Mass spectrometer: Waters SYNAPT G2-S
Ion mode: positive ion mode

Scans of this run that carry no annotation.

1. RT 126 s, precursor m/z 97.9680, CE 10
62.963 (100), 89.616 (94), 76.652 (78)

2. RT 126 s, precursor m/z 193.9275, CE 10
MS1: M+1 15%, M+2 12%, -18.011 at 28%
138.951 (100), 178.877 (85), 163.006 (80), 101.044 (70)

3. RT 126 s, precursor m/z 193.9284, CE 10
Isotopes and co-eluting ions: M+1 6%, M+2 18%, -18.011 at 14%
134.895 (100), 118.920 (70), 136.928 (59), 138.951 (56), 144.829 (56), 175.915 (56), 125.955 (52), 142.987 (52), 185.778 (52)

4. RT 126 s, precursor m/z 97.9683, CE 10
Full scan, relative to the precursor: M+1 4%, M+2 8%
75.626 (100), 56.469 (80), 58.702 (80), 64.384 (80)

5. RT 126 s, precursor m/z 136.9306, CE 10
56.760 (100), 79.183 (70)

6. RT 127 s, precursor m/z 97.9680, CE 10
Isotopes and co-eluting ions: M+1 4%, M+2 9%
74.162 (100), 74.332 (37), 88.377 (35), 54.625 (33), 77.610 (33)

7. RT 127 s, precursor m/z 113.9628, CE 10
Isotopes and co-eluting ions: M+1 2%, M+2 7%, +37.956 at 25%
59.450 (100), 64.679 (88)

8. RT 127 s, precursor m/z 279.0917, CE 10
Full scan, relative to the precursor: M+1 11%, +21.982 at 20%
279.089 (100), 178.895 (31), 201.045 (21), 183.036 (18), 118.836 (13), 221.873 (13), 170.969 (12), 184.055 (11), 211.892 (10)

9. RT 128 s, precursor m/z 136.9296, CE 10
92.174 (100), 54.368 (94), 68.901 (88), 82.535 (88), 126.285 (88), 70.165 (82), 91.495 (82)

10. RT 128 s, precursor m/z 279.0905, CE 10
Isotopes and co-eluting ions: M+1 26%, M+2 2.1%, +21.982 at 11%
279.092 (100), 142.980 (36), 201.045 (27), 205.879 (26), 89.978 (21), 173.053 (21), 223.759 (16), 105.016 (14), 115.964 (13), 202.048 (13), 235.166 (13), 241.023 (13)

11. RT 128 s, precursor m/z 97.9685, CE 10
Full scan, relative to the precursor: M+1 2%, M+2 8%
78.005 (100)

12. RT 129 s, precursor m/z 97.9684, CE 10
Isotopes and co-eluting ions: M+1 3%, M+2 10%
90.768 (100), 60.634 (74), 73.731 (74), 92.739 (74)

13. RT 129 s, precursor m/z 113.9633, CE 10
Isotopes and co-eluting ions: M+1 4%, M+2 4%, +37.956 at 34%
78.891 (100), 83.067 (100), 106.207 (100), 109.158 (100), 56.994 (93), 69.463 (93), 75.182 (93), 75.865 (93)

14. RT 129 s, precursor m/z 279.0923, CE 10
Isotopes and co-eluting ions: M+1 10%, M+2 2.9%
279.090 (100), 201.045 (39), 243.203 (30), 238.293 (26), 201.051 (18), 75.093 (13), 163.106 (10)

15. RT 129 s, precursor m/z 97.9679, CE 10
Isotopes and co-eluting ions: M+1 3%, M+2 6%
53.379 (100), 69.554 (100), 64.235 (93), 84.666 (93)

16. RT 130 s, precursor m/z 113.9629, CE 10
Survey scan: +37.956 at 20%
105.465 (100), 98.518 (28), 59.563 (23), 93.130 (23), 80.488 (23), 66.483 (21), 85.496 (21)

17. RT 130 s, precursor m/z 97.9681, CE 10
63.668 (100), 64.318 (100)

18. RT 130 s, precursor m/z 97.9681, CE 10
52.071 (100), 65.738 (93), 72.529 (93), 81.031 (93)

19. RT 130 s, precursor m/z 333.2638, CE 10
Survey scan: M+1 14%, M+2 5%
333.261 (100), 103.053 (83), 252.819 (79), 129.140 (66), 197.900 (64), 250.857 (57), 112.109 (49), 188.109 (49), 308.783 (47), 265.839 (45), 269.851 (36), 132.902 (36), 215.866 (32)

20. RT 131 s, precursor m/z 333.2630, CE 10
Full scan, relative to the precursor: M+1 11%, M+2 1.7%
175.186 (100), 291.859 (80), 233.830 (71), 104.056 (71), 200.839 (69), 234.827 (69), 68.081 (63), 273.852 (63), 287.250 (63), 242.154 (49), 171.076 (43), 249.829 (43), 110.028 (40), 146.014 (40)

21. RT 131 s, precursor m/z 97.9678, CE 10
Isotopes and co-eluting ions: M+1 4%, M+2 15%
53.746 (100), 61.156 (100)

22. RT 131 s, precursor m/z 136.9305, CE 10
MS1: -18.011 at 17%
84.872 (100), 72.094 (78)

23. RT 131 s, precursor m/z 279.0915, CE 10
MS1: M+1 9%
218.120 (100), 115.019 (81), 201.047 (78), 241.879 (23), 200.852 (20), 85.953 (19), 148.893 (18), 63.003 (16), 69.006 (16), 227.214 (16), 239.834 (16)

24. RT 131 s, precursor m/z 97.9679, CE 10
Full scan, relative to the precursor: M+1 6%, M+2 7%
67.353 (100), 64.773 (96), 73.624 (96), 82.687 (96), 93.034 (96)

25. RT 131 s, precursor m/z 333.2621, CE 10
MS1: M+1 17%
333.264 (100), 242.859 (86), 208.153 (50), 251.826 (46), 249.833 (44), 129.137 (38), 102.125 (34), 76.899 (32), 196.895 (32), 125.102 (30), 84.078 (28)

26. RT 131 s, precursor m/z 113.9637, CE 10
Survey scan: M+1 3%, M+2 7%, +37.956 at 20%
76.129 (100), 68.454 (88), 86.103 (88), 105.768 (82)

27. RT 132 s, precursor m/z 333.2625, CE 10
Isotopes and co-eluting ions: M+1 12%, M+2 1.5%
259.176 (100), 129.136 (76), 296.899 (46), 333.265 (46), 188.107 (42), 277.866 (40), 136.819 (38), 72.894 (34), 225.972 (32), 296.684 (32), 70.948 (30), 103.053 (30), 320.134 (28)

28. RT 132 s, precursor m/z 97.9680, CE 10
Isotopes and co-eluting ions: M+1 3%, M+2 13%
78.341 (100), 83.054 (100), 90.022 (100), 63.450 (100), 79.693 (93), 88.661 (93)

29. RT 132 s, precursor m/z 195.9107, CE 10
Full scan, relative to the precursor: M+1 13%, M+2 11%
138.948 (100), 156.958 (79), 136.926 (58), 194.050 (51), 90.884 (35), 58.961 (33)

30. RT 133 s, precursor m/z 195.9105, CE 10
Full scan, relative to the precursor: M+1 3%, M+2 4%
138.950 (100), 96.924 (33), 64.942 (30), 91.883 (30)

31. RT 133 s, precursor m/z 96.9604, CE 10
77.631 (100), 92.664 (100), 94.807 (100), 76.266 (100), 76.984 (93)

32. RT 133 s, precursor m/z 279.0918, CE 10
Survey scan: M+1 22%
279.088 (100), 201.045 (39), 158.888 (23), 241.882 (14), 202.052 (13), 181.870 (11), 156.031 (10), 176.226 (10)

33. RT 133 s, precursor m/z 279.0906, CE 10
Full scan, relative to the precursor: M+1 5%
279.089 (100), 99.992 (42), 201.887 (23), 203.056 (19), 277.182 (17), 201.051 (15), 77.037 (14), 82.997 (9), 236.137 (9), 61.004 (9), 180.021 (9)

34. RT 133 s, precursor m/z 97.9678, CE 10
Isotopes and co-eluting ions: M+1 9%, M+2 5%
78.135 (100), 66.784 (90), 70.380 (84), 72.826 (84), 79.916 (84), 83.200 (84), 83.211 (84), 52.275 (79), 75.516 (79), 94.538 (79), 94.738 (79)

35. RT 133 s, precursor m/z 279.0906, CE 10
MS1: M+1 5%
279.090 (100), 201.043 (87), 173.050 (24), 152.898 (19), 202.044 (16), 213.889 (15), 171.037 (13)

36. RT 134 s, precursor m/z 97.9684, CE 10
71.058 (100), 82.042 (94), 51.850 (93), 85.397 (88)

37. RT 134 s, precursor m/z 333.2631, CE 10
333.262 (100), 131.044 (23), 58.066 (17), 259.179 (16), 188.106 (15), 249.886 (14), 267.808 (14), 250.953 (13), 69.043 (11), 281.246 (11)

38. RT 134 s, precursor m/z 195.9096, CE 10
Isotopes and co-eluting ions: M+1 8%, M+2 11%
138.953 (100), 135.892 (34), 138.948 (26), 182.162 (26), 188.054 (26), 61.034 (24), 176.210 (24), 179.034 (24), 188.781 (24)

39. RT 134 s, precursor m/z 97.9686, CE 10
82.844 (100), 74.270 (59), 78.769 (59), 73.646 (52)

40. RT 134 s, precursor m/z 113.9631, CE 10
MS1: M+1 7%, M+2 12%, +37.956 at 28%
78.428 (100), 87.953 (81), 66.521 (75), 72.061 (75), 79.176 (75)

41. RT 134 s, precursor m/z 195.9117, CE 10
136.931 (100), 156.963 (52), 138.951 (50), 68.065 (33), 143.108 (33)

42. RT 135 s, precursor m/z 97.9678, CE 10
68.396 (100), 62.284 (52), 54.291 (45), 56.059 (45), 67.641 (45), 68.240 (45), 69.577 (45)

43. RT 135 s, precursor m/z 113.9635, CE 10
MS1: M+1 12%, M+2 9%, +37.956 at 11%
54.328 (100), 64.123 (100)

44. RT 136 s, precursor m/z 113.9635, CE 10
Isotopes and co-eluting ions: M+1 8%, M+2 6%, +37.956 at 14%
100.877 (100), 67.083 (84), 84.941 (84), 91.038 (84)

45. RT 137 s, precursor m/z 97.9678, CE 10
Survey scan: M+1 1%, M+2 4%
83.391 (100), 75.179 (94), 53.750 (88)

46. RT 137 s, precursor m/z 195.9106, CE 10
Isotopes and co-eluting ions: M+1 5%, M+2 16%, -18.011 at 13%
55.843 (100), 91.363 (62), 91.851 (62), 61.541 (59), 65.270 (59), 70.019 (59), 118.320 (59), 61.924 (55), 70.290 (55), 86.411 (55), 144.868 (55)

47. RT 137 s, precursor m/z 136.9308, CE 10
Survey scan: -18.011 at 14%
58.800 (100), 131.347 (94), 65.970 (88), 69.507 (88), 81.654 (88), 82.563 (88), 103.256 (88), 86.427 (82), 102.980 (82)

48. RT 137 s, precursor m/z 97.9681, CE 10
66.294 (100), 67.492 (100), 78.013 (100), 51.615 (99), 77.425 (93)

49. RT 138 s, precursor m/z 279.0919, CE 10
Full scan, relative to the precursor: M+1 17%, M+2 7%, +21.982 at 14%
279.088 (100), 201.046 (55), 102.092 (38), 133.910 (25), 202.051 (19), 202.870 (18), 130.029 (14), 132.872 (14), 230.043 (14), 134.078 (13)

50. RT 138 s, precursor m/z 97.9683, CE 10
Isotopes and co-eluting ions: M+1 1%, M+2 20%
51.962 (100), 55.777 (100), 63.984 (100), 53.123 (94), 79.495 (88), 85.723 (88)

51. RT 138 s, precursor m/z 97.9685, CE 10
79.903 (100), 54.438 (75), 63.608 (75), 74.507 (70)

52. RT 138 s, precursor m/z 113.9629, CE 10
73.982 (100), 66.299 (93)

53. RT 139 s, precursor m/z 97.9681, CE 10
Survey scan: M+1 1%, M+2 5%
69.568 (100)

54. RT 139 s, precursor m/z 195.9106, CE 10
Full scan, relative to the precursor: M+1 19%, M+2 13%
138.948 (100), 138.954 (97), 140.960 (58), 64.920 (52), 101.944 (45), 188.852 (45)

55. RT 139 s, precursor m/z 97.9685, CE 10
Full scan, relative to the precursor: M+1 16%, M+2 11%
73.053 (100), 80.121 (94), 77.465 (88), 78.104 (85), 66.333 (82)

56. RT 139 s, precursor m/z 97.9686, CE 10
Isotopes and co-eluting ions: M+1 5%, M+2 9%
90.852 (100), 67.827 (94), 67.416 (88), 68.062 (88), 71.579 (88), 82.490 (88), 83.500 (88), 94.397 (88)

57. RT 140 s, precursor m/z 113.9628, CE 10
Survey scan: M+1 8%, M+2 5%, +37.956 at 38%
81.950 (100), 79.573 (86), 50.328 (57), 93.735 (54), 50.312 (50), 66.677 (50)

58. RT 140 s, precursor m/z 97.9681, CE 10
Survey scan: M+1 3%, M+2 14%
69.011 (100), 76.229 (100), 65.053 (93), 81.418 (93)

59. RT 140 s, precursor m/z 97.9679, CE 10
70.862 (100), 58.203 (75), 63.497 (75), 70.713 (75), 87.200 (75), 78.106 (70), 80.314 (70)

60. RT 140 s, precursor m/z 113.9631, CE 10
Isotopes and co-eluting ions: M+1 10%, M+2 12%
95.185 (100), 98.961 (99), 64.934 (94), 85.200 (94), 91.660 (94), 105.809 (94), 76.131 (88), 60.209 (82), 108.617 (82)

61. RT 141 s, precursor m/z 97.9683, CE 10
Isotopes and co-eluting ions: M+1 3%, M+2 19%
61.136 (100), 76.247 (42), 82.933 (41), 52.351 (39), 54.266 (39), 69.387 (39), 75.712 (39), 78.223 (39)

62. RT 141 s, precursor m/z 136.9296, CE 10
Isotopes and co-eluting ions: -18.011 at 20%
80.160 (100), 73.774 (88), 86.945 (88), 129.111 (88), 60.780 (85)

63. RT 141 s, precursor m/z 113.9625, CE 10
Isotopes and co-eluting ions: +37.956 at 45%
86.012 (100)

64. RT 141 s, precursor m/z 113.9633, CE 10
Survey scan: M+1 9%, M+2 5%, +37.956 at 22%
88.259 (100), 64.518 (23), 51.426 (22), 55.971 (22), 66.914 (22), 85.071 (20)

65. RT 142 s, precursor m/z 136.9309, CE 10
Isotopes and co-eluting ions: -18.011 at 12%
56.020 (100), 50.471 (94), 104.543 (94), 60.964 (88), 129.431 (88), 134.820 (88)

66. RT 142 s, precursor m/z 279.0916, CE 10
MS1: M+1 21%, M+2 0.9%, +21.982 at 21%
201.042 (100), 279.090 (92), 203.054 (42), 220.900 (20), 260.794 (11), 73.875 (9), 133.111 (9), 172.946 (9)

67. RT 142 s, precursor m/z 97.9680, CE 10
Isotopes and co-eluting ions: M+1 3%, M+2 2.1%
79.007 (100), 62.177 (93), 86.483 (93)

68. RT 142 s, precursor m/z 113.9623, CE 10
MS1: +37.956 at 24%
102.454 (100), 65.879 (94), 75.256 (94), 112.418 (94), 58.854 (88), 70.803 (88)

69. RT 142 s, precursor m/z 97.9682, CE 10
59.449 (100), 58.774 (90), 83.873 (76), 59.090 (71), 71.997 (67)

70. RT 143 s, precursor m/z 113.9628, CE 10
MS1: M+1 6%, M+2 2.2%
78.729 (100), 79.575 (100), 102.838 (100)

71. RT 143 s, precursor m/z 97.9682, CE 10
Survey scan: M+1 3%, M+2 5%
65.670 (100), 66.799 (93)

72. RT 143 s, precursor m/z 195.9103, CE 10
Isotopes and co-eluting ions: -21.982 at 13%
176.900 (100), 113.953 (48), 138.953 (35), 180.896 (31), 182.162 (29)

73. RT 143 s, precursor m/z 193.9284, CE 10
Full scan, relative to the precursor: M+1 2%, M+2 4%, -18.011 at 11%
136.928 (100), 135.043 (79), 113.935 (58), 175.916 (58), 135.177 (28), 87.067 (26), 158.919 (26), 174.167 (26)

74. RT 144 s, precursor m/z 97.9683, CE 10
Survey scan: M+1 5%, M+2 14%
76.373 (100)

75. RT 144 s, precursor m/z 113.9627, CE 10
91.094 (100), 95.362 (100), 80.747 (93), 88.215 (93)

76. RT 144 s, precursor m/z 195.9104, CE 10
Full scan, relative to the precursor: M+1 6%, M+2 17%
138.950 (100), 117.933 (74), 96.087 (65), 115.135 (65), 153.812 (61)

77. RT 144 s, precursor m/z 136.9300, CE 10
64.789 (100), 57.219 (94), 78.948 (94), 73.529 (88), 98.087 (88), 123.092 (88)

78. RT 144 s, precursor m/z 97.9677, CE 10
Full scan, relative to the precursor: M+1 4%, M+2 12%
71.427 (100), 69.008 (90), 75.869 (84), 80.504 (78)

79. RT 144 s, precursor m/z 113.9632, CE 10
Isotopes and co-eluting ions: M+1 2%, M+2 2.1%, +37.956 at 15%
109.952 (100), 82.740 (44), 60.133 (41), 64.893 (41)

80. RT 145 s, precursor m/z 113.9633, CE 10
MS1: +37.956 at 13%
82.478 (100), 101.224 (100), 53.328 (93), 69.671 (93), 90.120 (93)

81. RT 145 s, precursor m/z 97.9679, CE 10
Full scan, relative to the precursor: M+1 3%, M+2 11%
50.611 (100), 66.010 (100), 75.105 (93)

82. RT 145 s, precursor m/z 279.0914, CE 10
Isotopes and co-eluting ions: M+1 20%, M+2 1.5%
279.092 (100), 201.045 (66), 173.927 (39), 173.047 (32), 201.951 (32), 132.905 (31), 151.930 (30), 202.053 (26), 53.970 (25), 265.703 (20), 66.058 (19), 158.920 (18)

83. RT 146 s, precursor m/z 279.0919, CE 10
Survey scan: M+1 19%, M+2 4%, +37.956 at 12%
279.090 (100), 244.775 (33), 223.239 (28), 257.977 (23), 231.234 (19), 67.924 (16), 129.901 (14), 133.839 (13), 93.097 (12)

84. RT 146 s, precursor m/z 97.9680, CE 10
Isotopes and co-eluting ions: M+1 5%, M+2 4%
72.803 (100), 55.078 (54)

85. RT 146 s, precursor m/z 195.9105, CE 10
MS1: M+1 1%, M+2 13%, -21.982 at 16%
156.974 (100), 70.515 (80), 173.769 (80), 90.344 (75), 119.284 (75), 129.276 (75), 59.683 (73), 78.805 (70), 81.576 (70)

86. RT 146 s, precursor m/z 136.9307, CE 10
74.534 (100), 73.537 (96), 50.785 (91), 62.963 (85), 126.557 (85), 78.564 (85), 57.870 (79), 67.911 (79)

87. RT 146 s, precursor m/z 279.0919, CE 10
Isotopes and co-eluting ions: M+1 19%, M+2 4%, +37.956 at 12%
279.089 (100), 171.034 (29), 261.895 (29), 154.903 (26), 131.880 (24), 239.272 (18), 71.897 (16), 79.889 (16), 182.225 (16)

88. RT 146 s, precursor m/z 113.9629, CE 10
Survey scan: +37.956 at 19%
76.880 (100), 72.935 (96), 57.983 (89), 72.938 (88), 86.975 (84)

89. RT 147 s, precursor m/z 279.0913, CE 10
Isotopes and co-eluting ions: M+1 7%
198.879 (100), 147.867 (97), 219.847 (92), 173.051 (83), 201.042 (81), 145.018 (53), 139.129 (44), 185.077 (44), 59.924 (39), 149.905 (39), 186.017 (39), 264.028 (39)

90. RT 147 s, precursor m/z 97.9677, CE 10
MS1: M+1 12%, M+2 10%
76.725 (100), 56.820 (94), 66.059 (94), 70.325 (94), 75.385 (88), 91.040 (88)

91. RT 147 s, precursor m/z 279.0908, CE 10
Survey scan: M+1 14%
201.049 (100), 279.091 (76), 112.852 (28), 170.865 (28), 183.131 (16), 71.942 (15), 87.932 (15), 173.051 (15), 176.163 (15)
